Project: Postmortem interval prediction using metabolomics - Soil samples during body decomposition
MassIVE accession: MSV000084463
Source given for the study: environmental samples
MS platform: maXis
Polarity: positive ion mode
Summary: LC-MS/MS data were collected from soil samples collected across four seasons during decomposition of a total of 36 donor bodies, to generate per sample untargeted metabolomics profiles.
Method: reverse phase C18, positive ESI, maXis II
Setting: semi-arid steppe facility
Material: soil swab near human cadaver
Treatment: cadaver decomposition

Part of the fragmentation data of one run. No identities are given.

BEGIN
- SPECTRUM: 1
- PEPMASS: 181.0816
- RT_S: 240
157.0121   0.14
159.9750   0.18
177.9847   0.11
181.0844   1.00
END

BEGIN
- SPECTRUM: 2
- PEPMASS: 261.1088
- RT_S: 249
135.0132   0.05
165.1321   0.06
185.8369   0.02
261.1055   1.00
END

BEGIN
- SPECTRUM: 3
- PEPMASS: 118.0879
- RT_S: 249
118.0287   0.12
118.0850   1.00
118.1273   0.25
118.1555   0.05
END

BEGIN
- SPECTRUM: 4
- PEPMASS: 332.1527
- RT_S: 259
105.0352   0.16
149.0604   1.00
150.0632   0.26
165.0569   0.05
215.0289   0.08
216.0256   0.07
241.0224   0.05
267.0341   0.06
END

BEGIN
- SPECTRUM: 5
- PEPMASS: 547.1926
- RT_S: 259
113.9586   0.03
233.0751   0.13
337.1042   1.00
337.1692   0.03
338.1105   0.25
339.1019   0.07
END

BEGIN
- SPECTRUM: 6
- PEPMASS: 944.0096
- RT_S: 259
229.0955   0.11
275.1823   0.14
329.0154   0.13
337.1129   0.07
380.2049   0.14
396.9786   0.07
409.1358   0.09
411.0483   0.06
420.9207   0.11
482.1415   0.05
564.8113   0.06
586.0681   0.11
602.8610   0.05
606.3152   0.10
625.0202   0.07
627.1572   0.07
627.2952   0.08
658.9697   0.05
663.3190   0.08
731.1585   0.07
880.7991   0.07
944.0036   1.00
END

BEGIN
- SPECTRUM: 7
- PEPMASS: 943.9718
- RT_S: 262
175.1197   1.00
223.0300   0.79
246.1519   0.67
250.0482   0.52
301.2173   0.85
307.1984   0.53
309.1421   0.57
331.2013   0.85
337.0857   0.81
365.1185   0.68
374.0907   0.51
433.0722   0.51
447.0404   0.52
462.2364   0.49
560.1389   0.49
631.1332   0.56
636.3863   0.63
683.2361   0.46
788.9911   0.49
910.0795   0.51
911.1469   0.43
942.3687   0.58
END

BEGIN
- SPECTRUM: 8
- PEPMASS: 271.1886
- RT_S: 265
105.0320   0.02
147.0916   0.04
149.0593   0.06
151.1529   0.05
205.0947   0.04
211.0544   0.05
229.0435   0.05
229.2056   0.04
230.2220   0.05
230.8217   0.07
233.0679   0.05
242.7341   0.05
249.0687   0.04
265.0714   0.04
271.1887   1.00
END

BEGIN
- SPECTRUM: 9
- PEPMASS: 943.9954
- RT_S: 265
247.9340   0.03
389.6725   0.04
393.0461   0.04
434.8969   0.06
459.1784   0.04
531.1069   0.07
626.8941   0.06
631.0435   0.05
631.8116   0.03
690.7571   0.05
695.2772   0.03
719.3529   0.08
903.0082   0.10
943.9968   1.00
END

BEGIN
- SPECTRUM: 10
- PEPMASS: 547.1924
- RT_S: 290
131.9813   0.04
233.0769   0.13
234.0785   0.05
336.9716   0.05
337.0436   0.07
337.1028   1.00
338.1046   0.17
365.1415   0.03
END

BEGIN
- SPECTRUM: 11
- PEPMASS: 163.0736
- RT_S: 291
105.0294   0.17
163.0753   1.00
END

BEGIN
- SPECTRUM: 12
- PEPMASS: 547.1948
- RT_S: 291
233.0795   0.21
337.1037   1.00
338.1004   0.26
365.1111   0.03
END

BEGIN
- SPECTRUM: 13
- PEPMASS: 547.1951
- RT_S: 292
233.0773   0.15
337.1023   1.00
338.1078   0.21
END

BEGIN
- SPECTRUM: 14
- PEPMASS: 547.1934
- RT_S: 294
233.0780   0.14
234.0810   0.05
337.0224   0.04
337.1006   1.00
338.1039   0.16
END

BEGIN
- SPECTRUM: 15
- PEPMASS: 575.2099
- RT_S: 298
215.9312   0.08
229.0740   0.05
233.0835   0.25
244.1066   0.07
261.0576   0.11
261.1085   0.36
262.0974   0.08
264.1430   0.07
265.1409   0.06
307.0917   0.06
311.1854   0.06
337.1029   0.96
338.1101   0.28
365.1374   1.00
366.0651   0.05
366.1248   0.14
366.1464   0.13
371.0840   0.06
420.1788   0.08
440.1767   0.06
491.2031   0.08
541.1548   0.05
END

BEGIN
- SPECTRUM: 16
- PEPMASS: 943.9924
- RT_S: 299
231.0001   0.04
246.9327   0.05
294.9092   0.06
321.2094   0.07
337.0836   0.08
339.0968   0.08
365.1421   0.05
366.1313   0.07
401.3810   0.04
480.5045   0.08
481.2752   0.08
533.0007   0.04
533.0683   0.06
598.2714   0.02
630.2017   0.03
663.3337   0.08
708.3090   0.05
781.4968   0.05
902.0180   0.07
903.0532   0.01
906.8449   0.04
943.9863   1.00
END

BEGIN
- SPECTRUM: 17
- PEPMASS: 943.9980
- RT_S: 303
188.9223   0.08
285.0649   0.14
337.1061   0.11
347.0265   0.09
362.8445   0.08
366.1310   0.08
381.0764   0.09
405.2065   0.07
407.2227   0.06
454.1622   0.08
627.3319   0.13
649.9510   0.07
660.9102   0.09
664.3511   0.07
679.3189   0.07
697.0133   0.08
738.1589   0.07
787.1382   0.12
927.0766   0.08
940.4846   0.06
941.0341   0.11
944.0013   1.00
END

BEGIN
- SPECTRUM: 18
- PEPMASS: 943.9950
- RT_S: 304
214.8918   0.15
337.1015   0.10
380.9696   0.07
389.0665   0.12
417.2028   0.04
531.9512   0.08
545.8984   0.10
559.0547   0.04
587.2747   0.09
605.1153   0.07
627.0078   0.10
665.0804   0.16
702.8058   0.08
709.0872   0.05
745.0276   0.03
858.3855   0.06
880.2952   0.07
883.2139   0.13
885.9766   0.14
905.5043   0.04
941.0790   0.10
943.9891   1.00
END

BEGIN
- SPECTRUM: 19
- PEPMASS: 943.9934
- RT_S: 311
195.0629   0.06
241.9656   0.08
265.0046   0.06
285.0027   0.09
293.1539   0.09
310.0620   0.07
398.0763   0.09
457.9460   0.07
481.0491   0.07
536.2637   0.08
551.1463   0.09
562.4265   0.06
565.9995   0.10
605.0268   0.05
629.0524   0.08
632.1611   0.06
637.3105   0.06
663.3632   0.08
734.0034   0.06
735.0282   0.05
883.6934   0.06
943.9911   1.00
END

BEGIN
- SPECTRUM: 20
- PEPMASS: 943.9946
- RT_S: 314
191.1086   0.23
204.8682   0.06
364.1269   0.18
394.8597   0.10
449.5266   0.18
489.1280   0.10
516.9099   0.12
540.0654   0.09
664.3701   0.11
682.1320   0.21
698.7747   0.07
772.7272   0.05
896.1892   0.12
899.9229   0.07
900.1402   0.12
912.3984   0.14
925.1614   0.19
944.0026   1.00
END

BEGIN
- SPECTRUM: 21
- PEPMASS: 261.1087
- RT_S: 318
95.0768   0.05
261.1060   1.00
END

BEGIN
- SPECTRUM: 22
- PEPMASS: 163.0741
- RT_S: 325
105.0343   0.17
163.0769   1.00
END

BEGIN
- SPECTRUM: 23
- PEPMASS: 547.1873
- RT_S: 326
188.0937   0.05
233.0390   0.03
233.0707   0.20
267.0155   0.05
299.0018   0.03
299.9370   0.04
337.1039   1.00
338.0417   0.04
338.1043   0.24
339.1233   0.06
545.0378   0.03
END

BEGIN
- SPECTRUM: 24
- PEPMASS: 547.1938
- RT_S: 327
233.0731   0.16
237.9784   0.03
337.0098   0.09
337.0476   0.16
337.1044   1.00
337.1896   0.03
338.1079   0.23
339.1027   0.08
END

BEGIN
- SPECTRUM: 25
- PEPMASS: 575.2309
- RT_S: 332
233.0459   0.06
233.0793   0.08
261.0717   0.11
261.1088   0.28
262.1201   0.09
263.0575   0.05
269.0993   0.06
313.2826   0.06
317.1233   0.07
321.2127   0.06
337.0531   0.13
337.1030   0.94
338.0518   0.06
338.1082   0.16
339.1186   0.06
365.0361   0.10
365.1388   1.00
366.1018   0.21
366.1359   0.34
367.1366   0.13
529.9916   0.06
541.1577   0.06
END

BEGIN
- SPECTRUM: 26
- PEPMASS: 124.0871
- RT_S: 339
115.9745   0.09
124.0870   1.00
END

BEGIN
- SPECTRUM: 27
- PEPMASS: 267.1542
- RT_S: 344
80.9376   0.23
93.8732   0.08
152.1610   0.10
155.0841   0.26
201.0490   0.31
221.0517   0.16
249.1134   0.13
263.0387   0.24
267.1565   1.00
END

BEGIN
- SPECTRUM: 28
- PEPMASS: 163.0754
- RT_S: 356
105.0328   0.31
163.0741   1.00
END

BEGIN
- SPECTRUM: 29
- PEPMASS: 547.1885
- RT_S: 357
233.0437   0.10
233.0805   0.19
337.0057   0.04
337.1006   1.00
338.1010   0.12
339.1164   0.04
END

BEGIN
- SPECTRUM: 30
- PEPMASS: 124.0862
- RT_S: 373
84.9542   0.13
124.0892   1.00
END

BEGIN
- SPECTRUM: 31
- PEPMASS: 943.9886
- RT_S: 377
227.0201   0.13
284.1451   0.14
310.7270   0.05
312.9056   0.11
321.1091   0.07
337.0976   0.04
339.0986   0.08
352.9060   0.16
376.0799   0.06
420.8769   0.11
459.2828   0.11
463.2618   0.08
516.1845   0.08
569.1519   0.07
627.7504   0.06
630.8895   0.05
741.3323   0.07
772.8757   0.11
883.3567   0.09
897.1053   0.09
928.4738   0.05
943.9878   1.00
END

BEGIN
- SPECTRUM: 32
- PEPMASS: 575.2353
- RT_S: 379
233.0791   0.26
233.1164   0.06
243.1043   0.10
258.8604   0.10
261.1068   0.35
262.0923   0.18
337.0420   0.09
337.1077   0.70
338.0402   0.07
338.0590   0.06
338.1017   0.16
361.2343   0.09
365.0270   0.06
365.1340   1.00
366.1228   0.14
419.0898   0.09
420.8572   0.03
525.1724   0.06
541.2135   0.08
END

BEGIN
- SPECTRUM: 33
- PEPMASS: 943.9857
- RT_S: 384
193.0898   0.08
233.0590   0.10
244.0692   0.10
322.1359   0.06
330.8548   0.05
337.0846   0.11
337.1197   0.05
338.0777   0.07
399.0004   0.08
401.2208   0.09
425.2490   0.08
463.3165   0.06
523.9274   0.07
537.2802   0.08
593.9028   0.11
631.0560   0.08
658.3099   0.07
763.4489   0.05
788.8202   0.05
812.5370   0.07
882.1435   0.07
943.9941   1.00
END

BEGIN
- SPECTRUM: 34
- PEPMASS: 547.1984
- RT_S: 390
217.0801   0.03
233.0278   0.05
233.0758   0.22
237.0392   0.05
307.1297   0.04
311.1964   0.05
322.9555   0.06
337.1042   1.00
338.1049   0.22
339.1186   0.08
531.1154   0.03
END

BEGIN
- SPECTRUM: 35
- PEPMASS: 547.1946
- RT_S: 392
231.0504   0.03
233.0717   0.13
235.0890   0.07
268.8949   0.03
307.1171   0.04
337.1047   1.00
337.2876   0.05
338.1110   0.23
393.0471   0.05
408.0504   0.06
END

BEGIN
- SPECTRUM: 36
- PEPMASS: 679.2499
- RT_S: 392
337.1028   0.54
338.1078   0.13
365.1328   1.00
366.1378   0.26
367.1556   0.04
END

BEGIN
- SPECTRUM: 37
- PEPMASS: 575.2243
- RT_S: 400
179.0020   0.07
230.9737   0.06
231.0760   0.05
233.0791   0.16
251.1235   0.06
261.0544   0.09
261.1077   0.40
263.1128   0.10
301.2141   0.07
337.1045   0.95
338.0362   0.05
338.1057   0.04
339.1004   0.07
343.2290   0.04
363.2187   0.07
365.1271   1.00
366.1330   0.22
367.1077   0.05
367.1343   0.09
369.1768   0.07
389.0539   0.05
417.0700   0.09
END

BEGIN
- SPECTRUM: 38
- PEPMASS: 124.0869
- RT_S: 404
95.0840   0.17
124.0872   1.00
END

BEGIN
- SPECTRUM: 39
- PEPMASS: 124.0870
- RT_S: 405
123.0923   0.10
124.0447   0.15
124.0574   0.19
124.0868   1.00
END

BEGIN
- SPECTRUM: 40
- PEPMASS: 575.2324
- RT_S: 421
233.0745   0.07
234.0795   0.06
261.0725   0.09
261.1116   0.15
262.1143   0.12
263.1339   0.07
337.0327   0.07
337.1033   0.44
338.0595   0.05
338.1017   0.12
339.2769   0.08
365.0180   0.07
365.0516   0.04
365.0930   0.21
365.1305   1.00
366.0852   0.07
366.1203   0.15
366.1549   0.10
496.2651   0.04
541.1163   0.05
572.3487   0.06
END

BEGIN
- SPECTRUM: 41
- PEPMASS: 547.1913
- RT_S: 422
132.1009   0.04
205.0252   0.06
231.0731   0.03
233.0776   0.27
234.0789   0.04
277.1009   0.04
336.9998   0.06
337.1070   1.00
337.2195   0.07
338.0545   0.05
338.1069   0.17
339.1192   0.04
487.2254   0.04
513.1696   0.06
545.3373   0.04
545.5316   0.04
END

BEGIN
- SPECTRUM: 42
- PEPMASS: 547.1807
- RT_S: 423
205.0335   0.06
233.0712   0.17
303.0282   0.05
334.8899   0.06
337.0173   0.04
337.1058   1.00
338.1078   0.13
339.2910   0.04
365.1205   0.06
365.1536   0.04
372.9664   0.03
END

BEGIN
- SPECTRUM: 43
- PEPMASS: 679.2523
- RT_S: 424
337.1030   0.54
338.1044   0.11
365.1332   1.00
366.1388   0.20
END

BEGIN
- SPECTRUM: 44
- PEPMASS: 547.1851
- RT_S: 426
204.0777   0.04
233.0193   0.03
233.0798   0.19
234.0794   0.07
336.9944   0.04
337.0416   0.11
337.1049   1.00
338.1093   0.23
339.1210   0.06
343.0564   0.03
365.1399   0.08
422.0117   0.03
END

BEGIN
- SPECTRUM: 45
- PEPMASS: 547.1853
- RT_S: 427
203.0182   0.04
204.0606   0.06
233.0368   0.08
233.0755   0.36
243.1051   0.04
321.9211   0.07
335.1494   0.04
337.0077   0.04
337.0494   0.04
337.1042   1.00
338.1095   0.21
339.1110   0.08
365.1262   0.05
545.2829   0.03
END

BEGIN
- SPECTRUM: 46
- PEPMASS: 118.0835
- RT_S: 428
107.7071   0.23
118.0873   1.00
END

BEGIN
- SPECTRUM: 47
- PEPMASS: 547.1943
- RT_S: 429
232.9366   0.03
233.0732   0.28
234.0692   0.03
259.0500   0.03
272.0894   0.03
337.1056   1.00
338.1101   0.26
365.1488   0.03
509.5014   0.03
END

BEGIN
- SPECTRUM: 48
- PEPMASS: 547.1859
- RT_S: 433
231.0587   0.05
233.0215   0.07
233.0827   0.12
301.1580   0.03
337.1034   1.00
337.2308   0.04
338.1108   0.23
339.1163   0.08
545.0693   0.03
END

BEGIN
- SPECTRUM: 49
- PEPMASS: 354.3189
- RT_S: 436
117.0788   0.22
161.0826   0.47
187.0093   0.49
216.8921   0.22
216.9172   0.31
295.2342   0.13
303.3051   0.16
313.2971   0.23
331.2984   0.76
332.3131   0.20
332.8327   0.09
333.3193   0.25
350.3016   0.18
354.3193   1.00
END

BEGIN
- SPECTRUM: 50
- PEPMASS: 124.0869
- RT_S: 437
83.0496   0.13
124.0866   1.00
END

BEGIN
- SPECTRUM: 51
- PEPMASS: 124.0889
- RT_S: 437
95.0662   0.12
124.0867   1.00
END

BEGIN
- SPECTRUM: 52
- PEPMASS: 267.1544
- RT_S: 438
191.0933   0.74
193.1827   1.00
205.1933   0.70
END

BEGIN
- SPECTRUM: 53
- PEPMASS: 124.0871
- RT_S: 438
124.0305   0.16
124.0871   1.00
END

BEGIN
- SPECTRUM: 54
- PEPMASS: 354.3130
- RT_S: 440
131.0849   0.30
213.0260   0.34
216.8897   0.21
226.9527   0.31
233.0793   0.19
279.7834   0.12
311.2840   0.25
313.1768   0.30
313.2564   0.34
317.0939   0.37
331.2289   0.32
331.2980   1.00
332.0313   0.15
332.2442   0.09
332.3020   0.25
332.8365   0.13
349.2720   0.15
349.3286   0.23
END

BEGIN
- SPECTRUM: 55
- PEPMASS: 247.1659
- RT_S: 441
124.0864   1.00
124.1654   0.17
190.1196   0.13
205.1205   0.19
206.1510   0.06
212.1353   0.30
247.1627   1.00
END

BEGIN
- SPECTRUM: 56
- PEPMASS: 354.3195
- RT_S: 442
82.9480   0.19
209.1210   0.04
221.0108   0.13
222.0453   0.12
275.2577   0.13
310.1657   0.13
313.2480   0.15
331.2187   0.08
331.2958   0.36
332.0937   0.06
332.2877   0.12
333.3008   0.13
333.7310   0.05
334.0117   0.08
349.3223   0.14
352.2032   0.15
354.3169   1.00
END

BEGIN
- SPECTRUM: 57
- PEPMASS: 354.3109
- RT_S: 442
113.0807   0.64
131.0894   0.45
135.0892   0.69
163.0595   0.18
222.0645   0.35
313.2741   0.46
314.2935   0.55
329.2957   0.22
331.2947   1.00
332.3038   0.28
352.1782   0.33
352.3500   0.39
END

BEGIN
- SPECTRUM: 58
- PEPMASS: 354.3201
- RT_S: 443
98.9792   0.16
100.9807   0.18
117.0226   0.10
118.0352   0.15
133.0942   0.09
135.0815   0.17
245.2159   0.10
251.2721   0.13
264.2527   0.08
284.9452   0.09
285.2562   0.08
310.3109   0.07
311.2924   0.11
313.2705   0.09
314.2985   0.10
315.2877   0.10
331.2523   0.17
331.3083   1.00
349.2583   0.10
349.3066   0.13
352.2025   0.19
354.3181   0.91
END

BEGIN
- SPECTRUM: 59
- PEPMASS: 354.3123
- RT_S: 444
97.0471   0.19
99.0505   0.15
124.0890   0.30
149.0945   0.23
211.1102   0.16
217.0676   0.17
230.1356   0.16
259.1328   0.12
306.0360   0.11
313.3032   0.31
314.2878   0.13
323.3164   0.05
329.1992   0.05
331.3006   1.00
332.2752   0.27
332.3158   0.16
333.2992   0.34
349.2664   0.17
349.3074   0.20
351.3127   0.13
END

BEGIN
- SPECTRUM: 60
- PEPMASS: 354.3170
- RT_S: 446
98.9701   0.18
99.0599   0.24
183.1585   0.16
184.0698   0.15
223.2277   0.09
227.1077   0.20
241.0567   0.13
261.2116   0.18
314.3100   0.12
331.0731   0.05
331.3002   0.66
332.3081   0.26
333.3158   0.12
335.2946   0.17
341.2812   0.16
349.2867   0.27
349.3251   0.10
351.7745   0.07
352.2123   0.28
354.3130   1.00
END
